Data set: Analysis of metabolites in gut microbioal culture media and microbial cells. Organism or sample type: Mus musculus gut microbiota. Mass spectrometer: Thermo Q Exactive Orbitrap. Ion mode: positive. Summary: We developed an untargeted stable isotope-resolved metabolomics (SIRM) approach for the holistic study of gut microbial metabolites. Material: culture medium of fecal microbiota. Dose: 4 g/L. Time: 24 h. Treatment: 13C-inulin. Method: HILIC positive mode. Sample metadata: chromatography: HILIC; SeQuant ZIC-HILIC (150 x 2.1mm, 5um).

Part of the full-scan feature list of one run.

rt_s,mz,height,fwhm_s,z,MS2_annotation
62,139.123,5.8e7,4,-,C8H15N2+
62,167.154,5.6e7,4,-,
62,111.092,2.8e7,5,-,C6H11N2+
62,113.107,2.6e7,4,-,
62,72.082,1.8e7,3,1,
62,184.180,8.2e6,4,-,C10H22N3+
62,116.107,8.2e6,4,-,C6H14NO+
65,212.095,8.2e6,9,1,
67,74.097,1.7e8,14,-,
67,72.082,1.0e7,7,-,
84,74.097,4.8e7,8,-,
93,74.097,2.3e7,13,-,
105,74.097,1.4e7,3,-,
106,74.097,1.2e7,6,-,
120,299.258,5.9e7,10,1,
120,281.247,1.7e7,10,1,C18H33O2+
120,316.284,1.7e7,10,1,C18H38NO3+
120,344.316,8.0e6,11,1,
120,253.216,7.2e6,11,1,C16H29O2+
121,271.227,2.0e7,11,1,
121,279.232,1.6e7,11,1,
121,297.242,1.0e7,13,1,
124,406.295,9.1e6,11,1,C24H40NO4+
125,524.162,4.5e7,13,1,
125,595.348,4.1e7,10,1,
125,598.180,3.6e7,13,1,
125,536.165,3.0e7,13,1,
125,610.183,2.6e7,13,1,
125,462.146,2.0e7,13,1,
125,684.202,1.3e7,13,1,
127,593.332,3.8e7,10,1,
127,408.310,3.0e7,11,1,
128,391.284,4.9e7,10,1,
128,373.273,1.1e7,19,1,
128,591.317,8.6e6,10,1,
131,410.326,2.3e7,9,1,
131,357.278,1.7e7,9,1,
131,266.088,7.6e6,9,1,
133,307.201,3.4e7,9,1,
133,432.237,1.1e7,10,1,
133,303.170,7.7e6,10,1,
134,305.186,4.8e7,7,1,C17H25N2O3+
134,180.102,4.7e7,7,1,C10H14NO2+
134,387.180,4.4e7,9,1,
134,404.206,3.5e7,9,1,C22H30NO6+
134,165.091,1.6e7,19,1,
134,149.023,1.4e7,13,1,C8H5O3+
134,316.211,1.2e7,7,1,
134,188.074,1.0e7,7,-,C8H14NO2S+
134,177.055,9.4e6,7,-,
134,429.372,8.6e6,10,1,
134,190.090,7.7e6,7,-,C8H16NO2S+
135,291.170,8.0e6,7,1,
138,366.213,2.3e7,7,1,
138,426.321,1.5e7,7,1,C24H44NO5+
138,414.253,8.6e6,7,-,
138,116.071,8.4e6,9,-,
138,293.154,7.4e6,6,-,
138,176.074,7.2e6,7,-,
140,229.154,1.8e7,9,1,
140,242.113,1.4e7,6,1,
140,315.043,9.2e6,7,1,
140,297.220,7.9e6,16,-,
141,280.193,2.3e7,16,-,
141,214.050,2.2e7,9,1,
141,220.118,1.1e7,10,1,
141,215.139,9.8e6,14,1,
143,146.027,1.0e7,13,1,
143,150.049,8.8e6,13,-,
143,208.154,8.3e6,14,1,
144,267.166,8.8e6,11,-,
144,178.044,8.2e6,16,-,
145,211.144,7.7e7,14,1,
145,296.188,1.2e7,13,-,
145,313.215,1.1e7,13,-,
145,278.178,8.0e6,13,-,
147,229.100,9.3e7,13,1,C10H17N2O2S+
147,245.128,6.7e7,13,1,
147,197.128,5.0e7,14,1,
147,179.047,4.1e7,16,1,
147,230.113,2.7e7,13,1,
147,242.149,2.5e7,13,1,
147,181.097,2.1e7,13,1,
147,264.198,9.8e6,13,-,
147,89.108,8.5e6,30,-,
147,246.188,8.4e6,13,-,
147,225.123,8.3e6,17,1,C11H17N2O3+
147,195.113,7.6e6,14,1,
148,251.150,1.6e8,11,1,
148,261.123,1.1e8,13,1,C14H17N2O3+
148,238.099,6.6e7,29,1,C13H16ClNO [M+H]+
148,192.159,5.3e7,13,1,Triisopropanolamine; C9H21NO3 [M+H]+
148,72.081,1.2e7,21,-,
150,228.134,1.6e7,11,1,
150,255.145,1.2e7,13,1,C11H19N4O3+
150,238.118,9.5e6,13,1,
153,235.119,1.7e8,13,1,Cyclo(his-pro); C11H14N4O2 [M+H]+
153,199.107,3.2e7,13,1,
153,169.097,2.9e7,13,1,
154,144.048,3.9e7,26,1,
154,237.134,1.0e7,13,1,
157,167.093,1.2e7,10,1,
157,155.081,1.1e7,13,1,
158,185.092,1.9e7,11,1,C8H13N2O3+
158,212.103,1.7e7,11,1,C9H14N3O3+
163,141.066,1.4e8,16,1,
163,123.055,3.7e7,16,1,
165,74.097,2.0e7,16,-,
165,72.081,9.6e6,17,-,
167,169.097,1.5e7,21,-,
170,183.092,8.5e6,29,1,
175,166.086,1.1e7,26,1,C9H12NO2+
210,74.097,3.4e7,31,1,
217,190.089,1.8e7,11,1,C8H16NO2S+
217,408.310,9.8e6,21,1,
224,391.283,2.9e7,11,1,12-Ketolithocholic acid; C24H38O4 [M+H]+
224,192.159,1.7e7,14,1,C9H22NO3+
224,138.091,1.0e7,14,1,
224,122.097,8.5e6,24,1,
228,90.055,7.4e6,10,-,
230,221.110,1.5e8,7,1,
230,188.074,1.3e7,7,-,C8H14NO2S+
230,307.201,1.0e7,7,1,C17H27N2O3+
230,110.060,9.1e6,6,-,
230,231.170,8.7e6,9,1,C11H23N2O3+
231,235.119,7.6e8,6,1,
231,251.150,7.5e8,6,1,
231,167.093,7.4e7,6,1,
231,237.134,7.2e7,6,1,
231,242.149,6.5e7,7,1,
231,261.123,6.4e7,7,1,C14H17N2O3+
231,315.043,6.3e7,6,1,
231,269.106,4.4e7,6,1,C11H17N4O2S+
231,414.253,3.3e7,6,-,
231,242.113,2.0e7,6,-,
231,285.134,2.0e7,6,1,
231,140.082,1.9e7,6,-,C6H10N3O+
231,147.076,1.9e7,6,-,
231,132.075,1.8e7,7,-,
231,202.180,1.8e7,7,-,
231,180.102,1.8e7,7,1,
231,357.232,1.7e7,6,-,
231,413.249,1.5e7,4,-,
231,176.074,1.4e7,7,1,C7H14NO2S+
231,208.154,1.3e7,6,-,
231,305.185,1.3e7,6,1,
231,226.118,1.3e7,7,-,
231,263.138,1.2e7,6,-,
231,245.095,1.1e7,6,-,
231,197.128,1.1e7,6,-,
231,252.147,1.0e7,4,-,
231,126.055,1.0e7,7,-,
231,412.236,1.0e7,6,-,
231,236.116,9.9e6,6,-,
231,328.222,8.3e6,6,-,
231,116.071,7.8e6,19,-,
231,125.071,7.4e6,9,-,
231,127.087,7.0e6,6,-,
233,228.134,5.2e7,6,1,C10H18N3O3+
233,185.092,3.5e7,7,1,
233,195.076,3.0e7,7,1,C9H11N2O3+
233,214.050,2.6e7,7,1,
233,238.118,2.5e7,9,1,
233,593.332,2.4e7,7,1,
233,225.123,2.4e7,7,1,C11H17N2O3+
233,199.108,2.3e7,6,1,
233,595.348,2.0e7,7,1,
233,211.108,2.0e7,6,-,
233,229.154,1.8e7,10,-,
233,171.149,1.8e7,11,-,
233,214.118,1.7e7,6,-,
233,360.191,1.5e7,6,1,
233,431.169,1.4e7,7,-,
233,137.107,1.2e7,6,-,
233,276.134,1.1e7,6,1,C14H18N3O3+
233,213.123,9.7e6,7,-,
233,326.207,9.4e6,7,-,
233,373.273,8.8e6,7,1,
233,591.316,8.8e6,7,1,
233,410.326,8.7e6,7,1,
233,197.092,8.4e6,6,-,
233,155.081,7.8e6,6,-,
233,128.072,7.5e6,6,-,
233,281.098,7.5e6,7,-,
233,357.278,7.4e6,7,1,
233,142.026,7.0e6,6,-,
233,463.141,7.0e6,7,-,
234,255.145,3.1e7,9,1,
234,426.320,1.3e7,6,1,C24H44NO5+
234,242.186,9.7e6,9,1,
235,212.103,7.3e7,10,1,C9H14N3O3+
235,150.049,1.3e7,6,1,
235,177.032,1.0e7,7,-,
235,293.154,7.1e6,9,-,
237,113.071,1.2e7,7,-,C5H9N2O+
237,260.052,6.9e6,10,1,C9H14N3O2S2+
238,445.258,9.2e6,14,-,
240,150.112,1.2e7,11,1,
243,150.077,1.2e7,9,-,
244,366.213,1.5e7,23,1,
